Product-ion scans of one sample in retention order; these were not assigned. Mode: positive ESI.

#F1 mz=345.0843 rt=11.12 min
284.067 399
285.069 65
312.062 918
313.067 144
315.050 23
329.064 38
330.073 999
331.077 181
332.072 36

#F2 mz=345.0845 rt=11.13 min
284.067 364
285.074 60
312.062 921
313.066 163
315.053 32
329.065 33
330.073 999
331.077 155

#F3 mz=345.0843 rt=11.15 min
149.059 21
284.067 393
285.069 55
312.061 902
313.065 189
314.070 23
315.047 31
329.069 28
330.072 999
331.078 163
332.078 22

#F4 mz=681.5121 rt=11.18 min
107.089 23
213.160 21
247.201 26
259.238 32
269.224 59
271.226 22
277.253 116
278.259 39
287.235 103
287.289 46
288.235 32
305.247 999
306.253 177
307.275 28
323.257 747
324.259 156
325.271 34
331.182 24
341.268 126
342.270 38

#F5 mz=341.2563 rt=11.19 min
69.068 234
81.070 371
93.069 641
95.085 538
97.100 188
105.069 183
107.086 520
109.101 691
119.083 187
121.101 711
123.118 541
133.101 468
135.116 591
139.111 999
147.118 419
149.133 516
151.109 211
161.131 400
189.164 209
269.228 230
305.243 331
323.257 245

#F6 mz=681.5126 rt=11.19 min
95.083 32
247.203 46
259.239 35
269.232 28
277.253 104
278.255 21
278.298 25
287.237 94
288.270 20
303.227 26
305.247 999
306.249 188
307.250 22
317.219 22
323.256 622
324.260 126
325.276 21
341.266 154
342.271 41

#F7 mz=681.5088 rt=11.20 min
95.086 22
151.122 26
247.201 31
259.239 26
269.231 26
277.252 80
281.195 20
287.238 149
288.231 25
299.192 27
305.245 999
306.253 177
323.256 743
324.259 144
341.265 189
342.277 45
647.377 27

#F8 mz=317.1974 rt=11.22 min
69.068 328
81.068 242
91.054 199
95.084 295
107.086 240
109.098 219
117.069 273
129.069 453
133.104 182
143.085 999
145.103 209
157.101 226
171.113 249
173.058 193
175.074 177
187.074 326
197.047 525
253.195 183
271.206 180
299.199 180
300.061 204
315.083 434

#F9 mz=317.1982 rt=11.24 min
69.070 418
79.054 261
81.069 489
91.054 363
93.069 360
95.085 455
105.070 532
107.086 322
109.102 334
117.070 275
129.070 462
131.086 553
143.085 999
145.100 461
147.114 266
159.113 373
187.074 329
197.042 905
197.130 521
253.193 342
299.206 541
315.090 302

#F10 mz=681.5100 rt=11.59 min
95.085 71
109.099 66
123.114 82
137.131 35
149.133 63
163.147 246
175.167 36
179.145 33
197.153 39
219.166 40
243.210 43
243.260 39
269.227 67
270.227 51
285.182 37
287.238 364
288.236 110
305.247 999
305.336 71
306.254 213
307.256 33
332.281 33

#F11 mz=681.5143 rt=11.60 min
81.068 34
109.103 40
123.115 54
133.102 31
135.118 56
137.135 42
149.129 36
151.131 33
163.145 122
171.131 33
181.120 35
197.160 48
235.160 31
261.220 31
269.227 78
270.227 31
287.240 607
288.242 114
305.246 999
306.246 255
323.262 56
663.432 34

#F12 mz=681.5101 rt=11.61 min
95.082 35
107.081 36
109.107 51
123.132 34
124.112 29
137.134 41
149.130 52
163.150 204
175.152 38
181.229 28
229.246 30
235.160 29
243.211 30
260.223 29
269.226 93
287.239 533
288.245 103
305.247 999
306.253 252
315.201 29
323.257 37
353.141 31

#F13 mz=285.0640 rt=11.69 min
83.087 172
91.059 178
93.074 154
109.104 274
119.085 350
121.099 201
123.115 157
131.091 221
133.107 175
135.115 297
147.047 358
147.117 253
163.147 166
167.032 504
173.139 236
185.133 224
213.189 195
217.109 157
241.189 187
242.058 521
270.055 999
271.057 239

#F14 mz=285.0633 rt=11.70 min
79.053 133
81.068 224
91.053 113
93.069 190
95.087 143
107.082 176
109.148 81
119.054 92
119.109 86
133.071 93
133.098 92
135.120 86
153.018 201
155.086 89
159.111 84
167.034 252
241.193 82
242.054 600
243.054 200
269.218 140
270.054 999
271.052 126

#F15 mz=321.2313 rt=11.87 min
67.052 303
69.070 160
79.055 194
81.071 930
93.069 999
95.085 569
97.061 186
105.071 285
107.086 695
109.104 376
119.084 364
121.101 589
123.114 255
133.101 342
135.116 764
137.093 326
147.115 336
149.128 207
159.120 229
161.134 159
175.145 199
187.156 158

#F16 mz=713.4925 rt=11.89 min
133.095 46
161.134 56
163.209 49
197.183 48
269.222 44
287.238 97
303.225 56
305.246 118
321.242 999
322.246 212
323.240 53
329.075 48
337.297 44

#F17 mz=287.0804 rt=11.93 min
67.058 68
79.052 56
81.069 157
83.083 71
93.072 77
95.081 88
105.068 100
117.013 56
119.081 83
121.102 93
131.052 104
133.100 73
145.106 82
161.136 73
168.004 421
183.028 999
184.037 116
213.159 70
254.067 53
270.050 245
271.053 111
285.080 102

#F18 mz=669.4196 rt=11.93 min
69.064 99
131.084 75
187.075 95
189.086 146
231.134 75
243.136 128
243.170 77
243.213 167
253.196 211
255.215 84
271.203 405
272.215 103
281.193 144
289.219 337
290.224 91
299.200 693
300.204 175
301.207 74
317.208 999
318.214 175
335.223 193
336.228 86

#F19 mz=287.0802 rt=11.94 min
69.072 60
81.069 91
91.052 65
93.071 48
95.083 67
103.055 77
105.072 78
107.084 124
109.103 58
119.084 60
121.100 67
131.050 179
133.103 75
145.102 64
147.115 61
168.008 430
183.030 999
184.032 142
185.135 62
270.049 112
271.055 77
285.073 82

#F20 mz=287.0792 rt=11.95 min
79.055 28
81.068 103
91.065 28
93.069 53
95.086 43
103.058 53
105.069 35
107.083 74
109.100 31
119.083 56
121.102 47
131.049 185
133.103 32
135.081 38
147.112 29
149.135 33
161.146 30
168.005 278
175.144 32
183.028 999
184.033 89
270.053 34

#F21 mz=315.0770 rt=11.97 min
79.054 44
83.084 43
91.051 41
95.086 79
105.069 58
107.086 51
133.067 36
145.100 39
147.051 42
147.113 44
159.121 37
161.062 44
162.141 37
168.005 60
183.026 133
197.045 47
269.074 53
269.165 37
282.053 45
300.062 999
301.068 268
302.061 43

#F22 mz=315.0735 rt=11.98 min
95.085 21
129.071 29
168.008 59
300.063 999
301.069 149
302.069 31

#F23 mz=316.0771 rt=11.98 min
168.002 51
300.063 999
301.066 195
302.071 28

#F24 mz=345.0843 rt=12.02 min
149.060 98
161.148 85
197.047 148
284.060 193
287.072 95
296.073 87
312.062 999
313.077 90
314.094 83
315.052 140
329.059 102
330.073 821
331.078 107

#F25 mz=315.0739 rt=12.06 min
168.005 37
300.062 999
301.065 165

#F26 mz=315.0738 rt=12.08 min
168.006 37
300.062 999
301.066 163

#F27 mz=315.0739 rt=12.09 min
168.005 37
300.062 999
301.066 171

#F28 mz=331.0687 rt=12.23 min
69.069 46
83.045 36
91.051 33
95.085 31
105.070 71
109.099 43
121.104 43
129.076 37
131.057 32
131.081 59
135.123 37
143.086 40
145.104 47
147.154 33
159.114 70
163.080 38
183.113 47
197.130 41
199.152 50
316.054 999
316.176 37
317.065 140

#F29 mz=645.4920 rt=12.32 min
95.086 35
119.091 26
149.130 29
173.128 45
175.145 33
189.161 40
203.139 32
205.161 28
213.165 24
217.162 39
235.172 45
269.224 136
270.227 51
287.242 123
288.244 55
305.247 999
306.251 249
307.256 24

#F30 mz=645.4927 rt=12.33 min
95.082 29
109.099 44
119.087 33
123.118 36
133.104 31
145.099 29
149.127 29
163.115 35
163.146 28
199.151 30
227.173 31
229.203 29
231.172 36
235.168 59
241.212 26
269.226 137
270.231 36
287.239 115
288.238 58
305.247 999
306.251 252
307.256 24

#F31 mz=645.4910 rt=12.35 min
95.086 63
109.101 27
123.114 34
133.098 21
149.133 43
163.154 27
189.160 60
191.156 22
209.154 27
215.174 21
227.178 29
227.210 28
231.180 23
235.167 66
241.197 22
269.227 127
270.224 56
287.236 177
288.246 57
305.247 999
306.250 267
307.246 44

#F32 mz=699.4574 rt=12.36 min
105.067 50
107.085 45
119.084 37
121.104 38
125.139 37
138.102 37
147.115 50
149.124 48
214.158 49
217.187 37
235.174 50
236.197 39
249.180 35
249.237 35
269.222 214
270.243 39
285.189 35
287.235 268
305.247 999
306.254 272
333.211 35
347.108 48

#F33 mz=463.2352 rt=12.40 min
91.055 61
93.073 56
107.087 41
119.049 39
145.101 58
147.044 999
147.110 62
148.047 268
157.107 36
165.055 47
183.111 58
187.070 55
197.132 141
225.124 96
231.139 36
243.136 202
244.145 35
253.193 101
254.203 40
281.188 148
282.191 41
299.206 79

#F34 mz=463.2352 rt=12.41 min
69.068 32
93.072 42
95.086 63
109.101 63
143.084 57
145.101 56
147.044 999
148.046 92
165.054 66
175.075 36
183.115 37
185.132 34
197.132 115
225.125 117
231.135 69
243.137 235
244.138 68
253.194 122
254.198 35
281.194 88
299.200 99
300.198 54

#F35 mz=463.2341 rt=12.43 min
69.069 33
93.068 43
95.085 33
119.048 29
143.091 40
145.100 36
147.044 999
148.047 125
157.100 46
165.058 28
169.096 36
183.113 30
197.132 126
198.131 30
225.126 72
225.154 41
231.137 76
243.140 167
253.195 143
271.203 31
281.188 52
299.203 104

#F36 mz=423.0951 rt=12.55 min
95.096 65
105.033 999
106.039 165
183.029 171
301.074 60

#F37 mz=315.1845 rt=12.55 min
80.060 48
93.068 77
95.084 60
105.069 79
117.068 66
119.083 58
135.044 60
135.112 44
143.088 72
145.100 65
147.041 56
147.122 41
157.105 81
159.116 84
161.061 55
168.004 63
175.076 47
197.129 63
211.151 53
231.142 44
300.062 999
301.064 216

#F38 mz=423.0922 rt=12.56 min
77.039 117
105.035 999
106.039 69
123.091 57
183.027 228
197.049 54
273.073 94
274.077 52
301.067 90

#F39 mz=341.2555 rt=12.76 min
69.069 154
81.069 339
93.069 394
95.084 587
107.086 609
109.099 433
119.089 162
121.101 514
123.117 680
135.117 214
137.132 170
139.111 999
147.117 277
149.132 812
151.112 208
153.091 155
161.132 196
163.145 269
181.121 179
223.170 201
305.248 457
306.241 191

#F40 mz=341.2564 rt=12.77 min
69.069 266
81.070 316
83.088 216
93.072 276
95.085 681
107.085 725
109.102 592
119.085 236
121.101 609
123.117 935
125.098 209
135.117 293
139.113 999
149.133 886
153.091 291
161.133 334
163.116 242
163.148 350
179.145 170
181.123 171
287.232 244
305.246 789

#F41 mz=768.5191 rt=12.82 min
376.261 999
376.444 29
377.262 238
378.269 31
393.285 678
394.287 237
395.298 24

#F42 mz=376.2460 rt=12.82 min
125.072 59
126.053 43
208.142 61
209.128 379
210.117 44
218.127 109
219.116 48
274.199 49
275.178 124
292.201 824
293.188 741
294.187 171
302.187 999
303.192 206
358.249 201
359.245 43

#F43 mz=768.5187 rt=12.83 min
376.258 999
377.261 175
378.258 22
393.285 653
394.284 259
395.282 31

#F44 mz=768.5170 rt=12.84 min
376.259 999
376.424 23
377.263 195
378.262 29
393.286 786
394.288 211
395.287 35

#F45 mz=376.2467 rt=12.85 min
126.059 52
209.128 496
210.127 79
218.130 69
274.192 47
275.177 172
292.202 726
293.187 845
294.188 117
302.186 999
303.190 214
358.247 192
359.259 47

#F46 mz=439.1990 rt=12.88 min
67.076 54
119.047 46
119.079 76
131.084 57
147.044 999
147.119 67
148.047 154
165.055 59
169.101 57
171.106 42
201.160 62
201.196 58
211.154 65
212.150 53
229.158 63
257.157 119

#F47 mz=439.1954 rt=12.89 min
81.069 35
131.086 38
133.098 35
145.102 71
147.045 999
148.046 117
165.054 104
168.095 35
169.105 48
171.115 51
201.166 58
210.095 41
211.151 47
257.153 210
258.153 33
258.206 31

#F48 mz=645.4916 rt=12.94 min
97.102 56
107.083 58
109.101 60
135.117 87
149.097 60
155.101 57
163.136 78
175.148 65
201.160 59
213.165 82
217.157 65
231.173 80
235.168 100
249.195 67
269.228 271
287.234 776
288.243 251
289.253 169
290.244 58
305.250 999
306.248 254
307.260 154

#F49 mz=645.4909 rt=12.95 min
95.085 42
109.100 52
121.101 54
123.117 63
135.116 45
149.131 85
159.117 39
161.131 56
163.150 38
189.167 31
213.163 38
235.170 171
236.167 32
249.188 53
269.227 206
270.228 68
287.236 732
288.239 154
289.252 33
305.246 999
306.249 227
307.256 46

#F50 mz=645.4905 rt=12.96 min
95.084 47
121.102 35
147.113 31
149.134 34
161.131 40
163.144 39
175.147 35
189.160 31
213.160 38
217.169 36
231.177 34
235.168 107
236.174 37
249.183 32
269.228 211
270.227 51
287.236 660
288.240 150
289.246 55
305.247 999
306.251 217
307.262 37

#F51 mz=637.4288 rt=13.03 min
105.070 51
109.101 38
131.085 44
143.086 42
145.099 39
149.096 61
161.095 35
161.130 35
175.076 44
189.091 63
189.164 67
199.148 57
217.158 39
245.226 129
255.211 355
256.214 67
273.221 677
274.224 124
301.215 999
302.218 210
319.226 434
320.229 98

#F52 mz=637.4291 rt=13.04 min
105.070 39
119.085 33
131.084 34
145.101 34
149.097 64
149.130 39
161.096 40
175.075 45
189.090 59
189.164 53
199.147 48
217.156 39
245.225 121
255.209 327
256.214 58
273.221 679
274.223 125
283.204 33
301.215 999
302.219 188
319.225 432
320.228 102

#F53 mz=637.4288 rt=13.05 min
105.069 41
109.101 33
119.085 33
131.085 38
145.100 34
149.095 70
149.131 32
161.095 36
175.075 45
189.091 66
189.163 68
199.148 52
217.158 40
245.225 120
255.210 350
256.214 58
273.221 664
274.224 124
301.215 999
302.219 195
319.226 415
320.230 98

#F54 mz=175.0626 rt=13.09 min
67.055 92
77.035 107
79.054 68
81.069 142
89.043 52
91.054 999
92.057 133
93.077 50
105.068 168
107.108 70
115.050 79
116.065 168
117.068 132
119.084 100
128.061 71
129.067 189
130.080 50
131.083 471
132.089 57
135.045 100
142.072 69
157.069 129

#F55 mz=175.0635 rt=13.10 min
65.037 77
77.036 47
79.055 106
81.067 46
91.055 999
92.056 132
93.065 76
103.054 77
105.070 155
106.074 52
107.084 83
115.056 52
116.061 135
117.070 49
119.083 106
128.063 120
129.068 175
130.075 84
131.085 287
145.112 48
149.088 46
157.066 59

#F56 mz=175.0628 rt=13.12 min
77.041 46
78.044 48
79.053 87
89.037 79
91.055 999
92.058 47
93.070 63
95.085 51
105.069 198
115.054 76
116.062 232
117.072 130
119.093 52
129.071 190
130.075 77
131.087 326
133.104 96
149.095 65
158.111 59
159.076 52

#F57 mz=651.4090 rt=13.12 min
159.118 138
175.071 185
189.087 126
199.147 157
217.116 127
231.137 209
241.119 192
241.189 254
255.210 258
269.192 140
273.224 383
274.228 169
287.196 999
288.200 236
297.181 732
298.189 135
299.196 142
301.214 666
315.197 880
316.194 273
319.226 233
333.210 406

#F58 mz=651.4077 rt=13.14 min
175.076 97
177.090 87
205.120 77
231.136 150
241.121 110
241.196 190
255.214 200
259.135 129
269.191 122
273.221 441
274.225 106
287.200 999
288.208 194
297.185 395
298.190 121
301.215 519
302.219 96
315.195 973
316.196 179
319.227 310
333.207 487
334.214 111

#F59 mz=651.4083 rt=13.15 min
109.102 99
175.075 172
177.092 109
189.090 95
205.121 134
231.136 142
241.121 135
241.189 215
255.212 212
269.189 227
273.221 440
287.200 995
288.206 202
297.187 596
298.189 159
301.215 624
302.222 128
315.194 999
316.203 217
319.227 262
333.204 525
334.205 97

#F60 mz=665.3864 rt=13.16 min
69.069 71
129.070 87
149.061 68
163.076 71
175.077 183
189.083 88
205.084 65
205.133 72
231.141 192
241.125 103
241.194 214
249.110 66
269.186 200
287.201 924
288.197 176
297.183 614
298.184 125
315.193 999
316.197 206
316.258 65
333.204 564
334.211 104

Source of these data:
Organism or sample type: Eremophila platythamnos
Mass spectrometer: micrOTOF-Q II
Preparation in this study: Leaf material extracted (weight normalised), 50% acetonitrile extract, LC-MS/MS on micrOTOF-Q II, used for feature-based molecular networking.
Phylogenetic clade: h
Setting: eremean
Material: leaf extract
Study: Plant tribe Myoporeae: 291 species and subspecies
MassIVE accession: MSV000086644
